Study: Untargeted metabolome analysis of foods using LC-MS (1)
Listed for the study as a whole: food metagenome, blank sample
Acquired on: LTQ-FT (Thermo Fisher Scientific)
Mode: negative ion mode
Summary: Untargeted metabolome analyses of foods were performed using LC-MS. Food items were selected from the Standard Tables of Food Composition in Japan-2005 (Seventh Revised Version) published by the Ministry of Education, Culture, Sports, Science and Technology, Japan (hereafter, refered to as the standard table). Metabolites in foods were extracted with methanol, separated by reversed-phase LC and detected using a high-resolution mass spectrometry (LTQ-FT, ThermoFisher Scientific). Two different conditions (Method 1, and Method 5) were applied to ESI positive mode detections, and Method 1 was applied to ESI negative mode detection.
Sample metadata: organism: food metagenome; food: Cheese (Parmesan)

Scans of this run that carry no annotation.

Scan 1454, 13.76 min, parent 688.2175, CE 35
209.9966   35, 219.9837   28, 230.9648   79
240.1259   1000, 269.9187   209, 345.1946   58
370.9039   45, 495.9690   51, 536.3364   66
537.1835   322, 556.9186   23, 558.3798   123
559.1777   266, 597.1937   43, 598.2790   21
641.9710   31, 651.9366   67

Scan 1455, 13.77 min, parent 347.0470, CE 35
217.8680   163, 279.1401   1000, 301.1196   40
329.1854   33

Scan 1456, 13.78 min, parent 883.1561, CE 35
279.1525   44, 581.1135   110, 603.1826   33
625.2122   36, 732.0185   379, 754.1142   1000

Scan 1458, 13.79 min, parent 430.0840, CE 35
279.0482   1000, 280.0779   105

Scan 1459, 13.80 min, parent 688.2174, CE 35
209.9808   52, 220.1611   29, 231.1672   28
240.1456   1000, 250.9603   22, 269.9733   141
344.9194   44, 371.0647   47, 446.8824   39
457.0037   27, 495.9073   28, 499.3423   28
536.2217   41, 537.0933   237, 557.1021   28
558.3536   62, 559.1141   280, 598.2084   77
642.0325   72, 651.9391   116

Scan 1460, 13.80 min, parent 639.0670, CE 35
261.2126   40, 279.0834   353, 336.9656   42
430.0457   221, 488.0267   1000, 510.1163   232
581.1236   72, 602.9545   75

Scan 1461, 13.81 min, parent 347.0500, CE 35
147.9136   30, 217.8252   395, 238.1261   20
279.0325   1000, 288.3207   21, 301.1050   87
303.1356   59, 329.1503   123, 330.2344   36

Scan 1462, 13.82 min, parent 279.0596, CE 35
127.9456   1000, 128.9530   125

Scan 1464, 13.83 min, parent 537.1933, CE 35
184.1054   35, 201.9923   53, 219.9955   509
225.9625   251, 243.9222   65, 261.8130   21
326.9641   36, 344.9624   1000, 386.4561   56
387.1824   74, 446.8557   674, 501.0308   53

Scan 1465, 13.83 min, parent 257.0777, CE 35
127.9735   571, 128.9028   28, 182.9538   56
184.9528   60, 195.0117   80, 199.0548   1000
213.0538   223, 218.9503   303, 221.0939   847
228.8345   204, 239.0717   725

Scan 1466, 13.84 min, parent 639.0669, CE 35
261.1045   81, 279.1436   348, 337.0074   46
430.0104   271, 487.9953   1000, 509.9509   349
581.1273   79, 592.9863   45, 602.3947   29
603.1094   68

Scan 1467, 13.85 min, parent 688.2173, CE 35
210.1431   63, 220.0490   61, 230.9500   38
240.0893   1000, 269.7812   191, 345.0849   45
370.9508   45, 446.7870   54, 495.5902   27
520.9433   25, 536.3124   81, 537.1826   211
556.5463   32, 557.4826   43, 558.1630   87
559.0872   206, 575.9497   23, 597.1566   98
598.0317   105, 641.9428   84, 650.2041   32
651.9732   213

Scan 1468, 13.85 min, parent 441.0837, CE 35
210.1177   44, 211.1801   36, 218.0831   29
228.1397   39, 265.8919   26, 290.1084   33
310.0247   1000, 311.0828   118, 312.0453   61
313.1817   173, 325.1941   138, 350.7512   22
396.3709   22, 422.3204   115, 423.3106   41

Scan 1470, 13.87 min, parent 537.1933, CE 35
166.1008   21, 184.1091   29, 202.0175   34
219.9804   510, 226.0563   175, 243.9298   33
327.0115   37, 344.9359   1000, 385.0258   55
387.0822   166, 408.1439   31, 424.0827   38
429.0486   32, 446.3553   194, 447.0168   518
500.9825   21

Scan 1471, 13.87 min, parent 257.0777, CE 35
127.9296   1000, 167.1384   35, 184.9188   30
189.0726   23, 199.0486   976, 212.9531   215
219.0842   118, 221.0905   732, 229.0311   39
239.1664   610

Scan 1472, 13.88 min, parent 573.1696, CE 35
186.0862   113, 187.9424   64, 213.1637   41
218.0735   45, 270.7181   181, 279.1133   338
304.0991   78, 331.2672   73, 333.3015   49
346.1824   36, 351.1428   35, 360.9454   72
362.0604   368, 363.9873   559, 377.1950   57
421.9575   438, 442.1720   221, 443.4034   94
444.0771   812, 453.0577   81, 454.9271   732
457.0137   432, 482.2438   140, 483.2649   189
489.1921   55, 500.8932   35, 506.0176   64
512.9559   65, 514.9719   385, 515.7327   44
526.9007   471, 529.1022   88, 535.1772   464
536.8434   1000, 538.0323   84, 555.0031   210

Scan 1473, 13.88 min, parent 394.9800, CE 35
127.9837   56, 185.9367   518, 243.9403   34
279.0589   1000, 359.2515   125

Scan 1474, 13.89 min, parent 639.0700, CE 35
186.0150   22, 188.0296   32, 232.2759   37
233.1223   30, 240.1741   72, 257.2840   50
261.1710   325, 279.0399   427, 337.1935   60
359.2432   59, 377.3286   44, 398.1166   81
428.0125   23, 430.0824   291, 471.9726   30
488.0956   1000, 507.1782   45, 507.8931   53
509.9108   270, 512.8110   23, 523.1867   29
548.8041   36, 564.9518   33, 577.2004   24
579.0225   21, 581.0328   65, 592.9256   216
594.9551   54, 595.5980   27, 600.9174   90
602.5034   72, 603.2601   191, 621.4198   105

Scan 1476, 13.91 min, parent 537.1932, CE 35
184.0127   38, 201.9909   70, 219.9282   550
226.1054   240, 243.9203   48, 326.8375   38
344.9496   1000, 385.1647   31, 386.4396   27
387.1456   110, 446.2508   112, 446.9671   584

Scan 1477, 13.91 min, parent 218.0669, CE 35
128.0072   643, 146.0617   28, 173.9952   70
199.9688   1000

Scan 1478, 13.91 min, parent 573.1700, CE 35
208.9670   32, 240.1227   40, 245.9661   34
279.0568   70, 337.0814   38, 361.8990   352
363.9713   196, 365.0637   83, 385.2626   32
385.9551   44, 399.0351   84, 421.8776   315
439.3544   35, 440.4974   35, 441.2946   302
442.1902   176, 443.9115   382, 444.8781   37
446.3558   42, 453.0275   135, 454.9673   502
457.1248   487, 475.4592   55, 482.8875   223
498.3694   50, 499.2097   30, 504.6575   257
513.1625   50, 515.0787   80, 518.9190   56
527.1060   321, 534.9078   309, 536.2481   307
537.1234   1000, 538.1543   45, 555.3430   46

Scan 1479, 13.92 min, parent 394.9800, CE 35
127.8472   51, 185.9937   497, 279.0628   1000
337.0741   33, 359.2458   250, 377.1732   39

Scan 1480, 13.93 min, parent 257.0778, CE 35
127.9442   917, 184.9306   39, 199.0199   1000
213.0628   115, 219.0662   20, 219.8661   22
221.0628   583, 229.1366   46, 239.1305   846

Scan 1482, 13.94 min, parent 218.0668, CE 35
89.0023   75, 127.9366   630, 145.9790   31
173.9430   67, 200.0430   1000

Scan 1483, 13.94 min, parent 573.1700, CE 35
240.0935   125, 279.0515   40, 321.1680   37
328.6537   64, 333.8129   35, 362.1235   132
364.0335   142, 385.3611   30, 397.2271   43
421.8629   400, 425.1943   33, 439.0083   64
441.2754   530, 442.2446   161, 443.3970   56
444.0970   172, 450.1074   39, 452.9839   104
454.9265   410, 456.4026   182, 457.1410   85
458.1433   124, 482.4521   75, 483.3768   90
489.4829   35, 498.7534   52, 504.7746   419
512.9590   148, 514.8669   245, 526.9833   314
529.1880   42, 534.0939   54, 534.9593   209
536.9770   1000, 537.7393   183, 555.3320   176

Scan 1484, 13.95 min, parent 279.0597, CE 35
128.0099   1000, 210.8965   39

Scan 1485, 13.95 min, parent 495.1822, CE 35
166.1073   44, 184.1721   72, 185.9876   79
188.0480   28, 201.9409   64, 219.9175   629
225.1741   49, 226.0667   47, 266.9153   67
268.7845   133, 271.0746   27, 284.8639   54
304.1120   27, 310.1566   36, 313.3287   84
321.1042   32, 322.7986   26, 325.0557   49
341.0541   36, 344.9966   1000, 365.2255   27
374.9833   33, 376.2389   44, 377.2205   47
379.1428   302, 380.1580   44, 382.8943   56
387.3083   57, 394.1687   714, 404.9962   681
435.2515   41, 437.2146   58, 449.0975   57
451.4493   44, 457.1071   98, 459.1487   101

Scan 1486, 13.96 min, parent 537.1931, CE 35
184.1651   76, 201.8192   81, 220.0586   544
220.9986   420, 222.0956   279, 226.0945   263
227.0080   69, 228.2060   187, 244.9760   65
268.9250   94, 320.0610   75, 326.6970   141
344.9510   619, 346.0626   882, 347.0140   748
363.9643   68, 388.2617   313, 389.1847   120
407.6519   518, 410.2056   210, 420.9783   72
421.7700   139, 422.7812   103, 423.7490   150
438.2958   206, 447.7833   1000, 448.8929   901
449.9079   86, 470.7083   133, 480.9578   198
492.8923   197, 493.8587   97, 494.8815   203
501.0096   208, 503.0461   476, 521.2581   86

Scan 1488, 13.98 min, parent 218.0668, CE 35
88.9684   83, 127.9708   738, 146.0631   22
173.9299   71, 200.0922   1000

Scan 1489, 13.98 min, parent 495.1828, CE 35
183.8965   73, 186.0778   41, 187.9354   22
201.8655   96, 219.9147   554, 225.0381   70
240.2477   43, 243.2649   29, 266.8828   57
268.8514   104, 282.3477   26, 287.0627   29
313.2297   65, 321.2710   23, 323.0205   43
324.8011   28, 327.1852   37, 334.2440   69
339.9607   29, 344.9924   790, 364.1089   41
377.2141   54, 379.2196   451, 380.3417   124
382.8576   39, 394.2361   1000, 404.9166   630
421.3063   47, 436.8606   62, 437.9620   29
448.8968   61, 451.1625   44, 452.3063   22
457.0973   116, 459.1072   184, 476.3813   74
